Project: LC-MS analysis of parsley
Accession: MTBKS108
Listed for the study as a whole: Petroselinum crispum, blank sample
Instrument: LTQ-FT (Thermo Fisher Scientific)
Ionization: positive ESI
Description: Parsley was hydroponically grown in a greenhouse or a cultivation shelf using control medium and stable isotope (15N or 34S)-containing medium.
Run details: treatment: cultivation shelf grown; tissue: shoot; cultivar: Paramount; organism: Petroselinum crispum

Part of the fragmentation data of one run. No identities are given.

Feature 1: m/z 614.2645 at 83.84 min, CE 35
[(351.3558,215);(374.1356,182);(422.2448,167);(425.0521,237);(513.4857,227);(514.4178,183);(551.8864,191);(555.5215,199);(568.6035,165);(577.5129,218);(581.5305,344);(591.0023,277);(595.4480,1000);(596.3354,567)]

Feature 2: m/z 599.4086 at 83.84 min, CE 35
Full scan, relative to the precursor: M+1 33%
[(203.1689,127);(221.1815,416);(262.1264,78);(289.1611,87);(351.3216,107);(391.4363,93);(427.3905,113);(441.4897,196);(507.4374,1000);(543.4689,73);(552.7921,70);(563.2021,89);(580.6188,204);(581.4991,874)]

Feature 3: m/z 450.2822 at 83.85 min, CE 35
[(251.0574,59);(269.1833,159);(338.3735,262);(431.3508,223);(432.4050,469);(433.0148,1000)]

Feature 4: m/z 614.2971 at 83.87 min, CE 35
[(237.0563,121);(311.3431,200);(351.0410,143);(367.2889,168);(432.3480,114);(446.4998,151);(469.2968,116);(516.1724,141);(540.1354,145);(567.5436,136);(577.9380,454);(595.3908,1000);(596.3381,360);(597.3393,118)]

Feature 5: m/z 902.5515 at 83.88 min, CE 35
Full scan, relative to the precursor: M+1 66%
[(309.1421,276);(419.6725,295);(548.3468,288);(591.3810,295);(641.6190,478);(653.4338,427);(689.6227,276);(790.6186,346);(819.8253,489);(842.5049,399);(857.3348,368);(860.5632,507);(884.9105,495);(885.7033,1000)]

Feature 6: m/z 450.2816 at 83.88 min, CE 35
[(251.2313,52);(269.0671,85);(432.8624,1000)]

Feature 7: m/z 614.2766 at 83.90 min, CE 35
[(307.2779,213);(371.1224,311);(430.4448,286);(478.5377,209);(509.2966,220);(543.5765,184);(544.7890,202);(556.3461,218);(567.6412,263);(570.6790,304);(573.3136,247);(583.2994,176);(595.4438,895);(596.4744,1000)]

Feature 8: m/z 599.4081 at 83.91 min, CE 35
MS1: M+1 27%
[(207.1354,125);(221.1018,360);(373.4399,101);(377.3756,114);(391.3253,200);(427.4635,96);(467.8779,114);(493.3762,104);(507.4496,1000);(553.3373,112);(563.2712,138);(580.3813,140);(581.4652,911);(582.4211,117)]

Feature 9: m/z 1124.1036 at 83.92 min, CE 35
[(535.9996,177);(573.0524,326);(827.4875,305);(828.4456,473);(837.8809,233);(898.1779,259);(943.7075,253);(944.9666,210);(961.5693,334);(971.5116,531);(990.9446,836);(1011.7804,242);(1077.9573,1000);(1105.6213,574)]

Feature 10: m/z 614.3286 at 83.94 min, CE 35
[(349.2798,297);(482.2688,342);(487.3881,229);(504.6541,213);(511.3531,325);(551.2161,196);(553.0549,208);(554.9819,230);(567.3995,280);(578.4253,192);(585.5983,253);(595.3729,922);(596.4106,1000);(604.7883,202)]

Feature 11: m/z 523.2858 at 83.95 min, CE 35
[(337.3298,451);(338.3580,1000);(504.3401,235);(505.4260,246)]

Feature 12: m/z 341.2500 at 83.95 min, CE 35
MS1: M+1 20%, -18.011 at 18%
[(149.1458,107);(177.0271,312);(207.1566,63);(227.1438,89);(243.1383,82);(245.1406,510);(259.2402,74);(261.2174,66);(269.0794,68);(287.2293,80);(307.2951,70);(314.3827,83);(324.2918,563);(325.2665,1000)]

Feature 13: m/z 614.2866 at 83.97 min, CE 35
[(319.2549,122);(345.1234,106);(383.3069,116);(395.3939,95);(431.2075,195);(521.3903,170);(539.1568,91);(543.1199,107);(550.1985,92);(565.3130,90);(567.8262,120);(584.8731,129);(595.3510,685);(596.4078,1000)]

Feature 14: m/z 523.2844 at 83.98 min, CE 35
[(337.3204,433);(338.3456,1000);(504.4188,169);(505.4156,162)]

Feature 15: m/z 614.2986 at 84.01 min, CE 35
[(284.2599,194);(389.2115,202);(395.3524,219);(453.2690,238);(479.3633,339);(516.2863,172);(523.6371,196);(528.3890,202);(539.2236,203);(569.5540,301);(577.1918,220);(578.3593,157);(595.4495,1000);(596.5278,712)]

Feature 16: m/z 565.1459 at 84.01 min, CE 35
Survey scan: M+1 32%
[(271.1347,1000);(368.0366,83);(433.2419,364);(480.2031,60);(520.6797,48);(546.8406,234);(547.5132,162)]

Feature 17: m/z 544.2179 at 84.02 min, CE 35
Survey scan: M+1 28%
[(191.0137,256);(235.1005,125);(241.1016,1000);(245.0677,91);(269.0857,253);(275.2063,152);(301.0693,931);(476.7031,114);(477.3044,155);(508.4198,215);(509.1771,145);(525.4187,541);(526.4398,549);(527.3310,90)]

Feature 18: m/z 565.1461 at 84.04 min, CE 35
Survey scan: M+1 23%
[(271.1372,1000);(367.7429,126);(433.1198,578);(480.3891,86);(505.3708,47);(546.5337,237);(547.2859,401)]

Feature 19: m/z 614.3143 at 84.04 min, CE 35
[(275.1837,134);(303.1772,187);(347.3683,126);(363.2706,127);(402.4183,139);(459.2902,229);(523.6072,188);(550.2947,124);(554.4251,178);(573.3878,195);(582.6647,181);(595.3154,1000);(596.4111,579);(606.1477,127)]

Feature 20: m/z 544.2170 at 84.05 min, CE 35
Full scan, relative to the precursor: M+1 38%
[(191.1219,330);(203.1048,173);(207.9793,155);(235.1870,88);(241.1457,990);(245.1289,99);(268.9401,295);(275.1252,190);(301.0797,1000);(477.0831,306);(508.2028,237);(509.1074,226);(525.4272,727);(526.7197,535)]

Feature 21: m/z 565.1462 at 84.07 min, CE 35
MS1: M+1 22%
[(271.1513,1000);(357.0685,100);(368.0973,90);(393.3496,43);(433.1075,525);(479.6631,43);(519.5275,40);(546.4960,132);(547.3818,478)]

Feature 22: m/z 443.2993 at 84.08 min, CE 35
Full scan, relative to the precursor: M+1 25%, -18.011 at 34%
[(261.2675,171);(279.3206,124);(369.3885,55);(389.3144,83);(397.1115,140);(407.4308,403);(424.6831,141);(425.2928,1000);(433.7412,41)]

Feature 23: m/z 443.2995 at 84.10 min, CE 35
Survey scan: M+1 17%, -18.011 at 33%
[(261.1567,111);(279.2841,127);(389.4734,43);(397.2455,157);(407.3286,345);(425.1634,1000)]

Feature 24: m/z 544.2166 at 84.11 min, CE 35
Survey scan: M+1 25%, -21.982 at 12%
[(191.0143,414);(203.0885,90);(229.0912,95);(235.0450,99);(241.1493,1000);(257.0902,95);(268.9357,277);(275.1945,185);(301.1812,833);(476.9890,322);(508.0357,124);(509.0311,243);(525.3671,516);(526.6527,482)]

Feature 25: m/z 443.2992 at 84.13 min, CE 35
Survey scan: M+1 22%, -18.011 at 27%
[(261.2036,207);(279.2783,139);(369.0043,59);(371.2171,60);(389.3307,108);(397.2852,171);(407.3931,445);(425.2228,1000)]

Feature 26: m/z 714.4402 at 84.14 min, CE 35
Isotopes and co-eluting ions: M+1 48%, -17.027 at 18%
[(253.0809,125);(307.2026,134);(473.0111,124);(549.3064,141);(559.0162,323);(580.3857,141);(613.1902,166);(629.7386,155);(643.3399,315);(661.6918,411);(681.4579,166);(690.9494,234);(695.8751,406);(696.6634,1000)]

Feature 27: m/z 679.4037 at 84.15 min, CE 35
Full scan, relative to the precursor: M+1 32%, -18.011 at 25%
[(257.2613,109);(337.2899,113);(338.3100,157);(402.1072,107);(415.1371,106);(516.8598,99);(517.6294,106);(519.5150,754);(520.6246,157);(538.2902,115);(609.5903,91);(643.6636,93);(660.4128,440);(661.4326,1000)]

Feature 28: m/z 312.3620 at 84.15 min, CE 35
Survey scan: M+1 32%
[(149.9189,41);(244.1168,67);(254.2698,60);(269.1588,56);(270.1530,45);(271.0157,62);(276.1831,58);(284.1336,164);(294.1963,1000)]

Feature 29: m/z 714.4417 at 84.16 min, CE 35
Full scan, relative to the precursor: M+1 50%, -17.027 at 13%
[(248.2657,209);(409.2879,249);(445.0488,241);(485.3415,270);(514.6104,260);(540.6163,315);(564.1783,206);(583.7435,216);(602.5108,202);(691.7290,212);(692.9684,201);(696.0615,1000);(697.5967,532);(704.6790,275)]

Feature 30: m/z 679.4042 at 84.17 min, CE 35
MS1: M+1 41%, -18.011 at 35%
[(239.2402,102);(257.1877,133);(337.3032,224);(429.3250,121);(437.4021,109);(511.6511,95);(519.4143,601);(520.5209,435);(537.5574,107);(561.2703,95);(634.7812,133);(643.8789,150);(660.6176,192);(661.3929,1000)]
